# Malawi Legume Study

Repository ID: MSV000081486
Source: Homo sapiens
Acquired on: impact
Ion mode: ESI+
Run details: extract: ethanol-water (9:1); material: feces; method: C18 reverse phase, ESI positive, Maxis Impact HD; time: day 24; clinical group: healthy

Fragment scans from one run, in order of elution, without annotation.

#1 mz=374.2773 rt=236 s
	355.2641 (100)
	356.2682 (29)
	374.2755 (12)
	207.1343 (10)
	357.2707 (7)
	173.1232 (6)
	213.1637 (6)
	118.0723 (5)
	101.0637 (5)
	211.1503 (5)
	199.1514 (5)
	186.1276 (4)
	247.1685 (4)
	95.0861 (4)
	130.0670 (4)
	150.0665 (4)
	185.1349 (4)
	345.1692 (4)
	337.2459 (4)
	99.0441 (4)
	297.9753 (4)
	334.1264 (4)
	354.8055 (4)
	205.1222 (3)
	239.1628 (3)
	247.9868 (3)
	147.8138 (3)
	334.9611 (3)
	142.0735 (3)
	165.0986 (3)
	183.1167 (3)
	255.2093 (3)
	302.2148 (3)
	121.0969 (3)
	133.0925 (3)
	261.1898 (3)

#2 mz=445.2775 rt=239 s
	445.2759 (100)
	308.0732 (15)
	354.6754 (11)
	170.8322 (9)
	269.9431 (9)
	161.1306 (8)
	224.0568 (8)
	428.0343 (8)
	273.2192 (8)
	272.0764 (8)
	376.9301 (8)
	317.7085 (7)
	339.2295 (7)
	432.1601 (7)
	182.1165 (7)
	333.1764 (7)
	231.1648 (7)
	116.9988 (7)
	128.1067 (7)
	173.0287 (7)
	202.1212 (7)
	227.1770 (6)
	205.1923 (6)
	309.0221 (6)
	370.2155 (6)
	137.0612 (6)
	237.0748 (6)
	407.0407 (6)
	425.3401 (6)
	144.0903 (5)
	188.9173 (5)
	148.0734 (5)
	200.9984 (5)
	341.1714 (5)
	364.8426 (5)
	429.3007 (5)

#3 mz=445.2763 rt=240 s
	445.2789 (100)
	137.0566 (17)
	308.0692 (13)
	430.3486 (11)
	245.9139 (10)
	357.1412 (10)
	113.1018 (9)
	223.0969 (9)
	383.9649 (9)
	290.1911 (9)
	251.1865 (8)
	442.7015 (8)
	353.6738 (7)
	86.0950 (7)
	354.1933 (7)
	366.8952 (7)
	156.1057 (7)
	255.2146 (7)
	340.1465 (7)
	407.0609 (7)
	187.0363 (7)
	339.9997 (7)
	129.1054 (6)
	202.8886 (6)
	425.2441 (6)
	138.0656 (6)
	429.4789 (6)
	140.0668 (6)
	293.0450 (6)
	351.0926 (6)
	443.3329 (6)
	105.0711 (6)
	310.0709 (6)
	358.3412 (6)
	362.0793 (6)
	197.0058 (5)

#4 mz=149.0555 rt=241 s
	105.0330 (100)
	108.0788 (25)
	107.0260 (23)
	144.9821 (20)
	121.0580 (19)
	79.0547 (16)
	88.0142 (14)

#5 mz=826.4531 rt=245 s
	337.1051 (100)
	338.1016 (29)
	205.0782 (19)
	644.0320 (15)
	317.2491 (13)
	553.5500 (12)
	155.0855 (11)
	725.1818 (11)
	757.8674 (11)
	277.1287 (10)
	544.0490 (10)
	284.9371 (10)
	387.2111 (10)
	406.9787 (10)
	684.9946 (10)
	215.0206 (9)
	630.4943 (9)
	698.3853 (9)
	229.1505 (8)
	414.3427 (8)
	822.9492 (8)
	178.0541 (8)
	286.1978 (8)
	298.0438 (8)
	420.3463 (8)
	456.3642 (8)
	599.1304 (8)
	693.2015 (8)
	334.0700 (7)
	338.9085 (7)
	649.3213 (7)
	337.0526 (7)
	412.0644 (7)
	425.3393 (7)
	592.8140 (7)
	739.5372 (7)

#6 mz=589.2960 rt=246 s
	343.1663 (100)
	344.1679 (15)
	589.2961 (15)
	464.2189 (11)
	333.1749 (9)
	211.1229 (8)
	465.2242 (8)
	346.1939 (8)
	468.2435 (8)
	344.1096 (7)
	164.0698 (7)
	363.1725 (6)
	531.9050 (6)
	173.0959 (6)
	444.9619 (6)
	301.1605 (6)
	438.1978 (6)
	522.6935 (5)
	240.1266 (5)
	127.0770 (4)
	151.9830 (4)
	199.0447 (4)
	265.1340 (4)
	273.1347 (4)
	405.2090 (4)
	467.2333 (4)
	239.1469 (4)
	305.2716 (4)
	441.9378 (4)
	530.0013 (4)
	332.1743 (4)
	469.2437 (4)
	586.2640 (4)
	171.1157 (4)
	347.9572 (4)
	455.9920 (4)

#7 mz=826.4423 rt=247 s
	337.1043 (100)
	338.1081 (32)
	144.1087 (16)
	466.2206 (13)
	207.0488 (13)
	764.4285 (12)
	368.9930 (12)
	206.0799 (11)
	524.0888 (11)
	520.9492 (10)
	438.3380 (10)
	421.1463 (9)
	656.7609 (9)
	682.2101 (9)
	402.0711 (9)
	491.8837 (9)
	378.2338 (9)
	548.1320 (9)
	355.1208 (8)
	420.2040 (8)
	542.1711 (8)
	803.2661 (8)
	224.9110 (8)
	340.1101 (7)
	589.2660 (7)
	612.9910 (7)
	728.9556 (7)
	339.0926 (7)
	339.2644 (7)
	409.3878 (7)
	437.2046 (7)
	652.7545 (7)
	822.9907 (7)
	209.8147 (7)
	349.0034 (7)
	382.9949 (7)

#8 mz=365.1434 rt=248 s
	161.0832 (100)
	99.1174 (97)
	254.1418 (97)
	293.2899 (94)
	219.0231 (90)
	347.1205 (90)
	199.0859 (87)
	209.0747 (87)
	303.1544 (87)
	186.1384 (84)
	233.1119 (81)
	247.9876 (81)
	124.0777 (77)
	118.9385 (74)
	126.0277 (74)
	227.1218 (74)
	286.0656 (71)
	221.0699 (65)
	286.8467 (65)
	287.7268 (65)
	311.1457 (65)
	353.0228 (61)
	271.1282 (58)
	291.1261 (58)
	206.0012 (55)
	217.0749 (55)
	361.8996 (55)
	349.2017 (52)

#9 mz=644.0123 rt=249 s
	644.0082 (100)
	370.1476 (11)
	613.0329 (11)
	489.7139 (10)
	335.9964 (9)
	580.0180 (9)
	642.2959 (9)
	490.9698 (9)
	180.1068 (8)
	285.1398 (8)
	198.0535 (7)
	344.1626 (7)
	373.0430 (7)
	531.4609 (7)
	551.0231 (7)
	595.7487 (7)
	407.0608 (7)
	526.2045 (7)
	641.2578 (7)
	641.5853 (7)
	89.0708 (7)
	148.0450 (7)
	570.6227 (7)
	640.9979 (7)
	120.0788 (6)
	411.4873 (6)
	640.2108 (6)
	641.3385 (6)
	228.0561 (6)
	382.1829 (6)
	404.0065 (6)
	410.0923 (6)
	486.2257 (6)
	297.1038 (6)
	334.9486 (6)
	370.2695 (6)

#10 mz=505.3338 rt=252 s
	505.3379 (100)
	283.1623 (10)
	337.1143 (9)
	369.9959 (9)
	255.2121 (9)
	421.1324 (9)
	452.2862 (8)
	173.0918 (8)
	444.2969 (8)
	458.9547 (8)
	479.1540 (8)
	487.3360 (8)
	189.0081 (8)
	343.1824 (8)
	389.0133 (8)
	270.1449 (7)
	319.2294 (7)
	323.9973 (7)
	343.1438 (7)
	445.0333 (7)
	278.1003 (7)
	357.2771 (7)
	307.9410 (7)
	401.7262 (7)
	427.9702 (7)
	305.1950 (7)
	195.1198 (6)
	396.0176 (6)
	429.9789 (6)
	486.3706 (6)
	498.2177 (6)
	131.0814 (6)
	225.1234 (6)
	269.9348 (6)
	335.1421 (6)
	354.2063 (6)

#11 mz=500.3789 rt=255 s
	500.3718 (100)
	117.0919 (95)
	309.2298 (75)
	175.1311 (55)
	483.3429 (47)
	417.3375 (36)
	161.1317 (34)
	255.9499 (32)
	202.1700 (28)
	397.0296 (26)
	410.4101 (26)
	190.9445 (25)
	350.2741 (25)
	485.3584 (25)
	152.0708 (24)
	175.0995 (24)
	335.1098 (24)
	447.2916 (24)
	481.3287 (24)
	338.8261 (23)
	401.0946 (23)
	444.9175 (23)
	183.1532 (22)
	361.1104 (22)
	497.3757 (22)
	498.3221 (22)
	221.1553 (21)
	161.0923 (20)
	244.9693 (20)
	475.0086 (20)
	479.2765 (20)
	87.0463 (19)
	370.1796 (19)
	399.3280 (19)
	418.2783 (19)
	456.9872 (19)

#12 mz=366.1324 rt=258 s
	123.0508 (100)
	326.9789 (81)
	77.9599 (79)
	153.0970 (76)
	316.9479 (74)
	319.1644 (74)
	224.1033 (71)
	340.9218 (71)
	207.0988 (67)
	213.9943 (67)
	139.0056 (64)
	139.1156 (64)
	303.8670 (64)
	258.9649 (62)
	302.1120 (62)
	256.1230 (60)
	280.9961 (55)
	219.1372 (50)
	151.0661 (48)
	159.0061 (48)
	173.0909 (48)
	221.0412 (48)
	248.0071 (48)
	262.9575 (48)
	267.0009 (48)
	291.9090 (45)
	346.2713 (45)
	193.0264 (43)
	323.1254 (43)
	280.9538 (40)
	172.1724 (38)
	223.0714 (38)
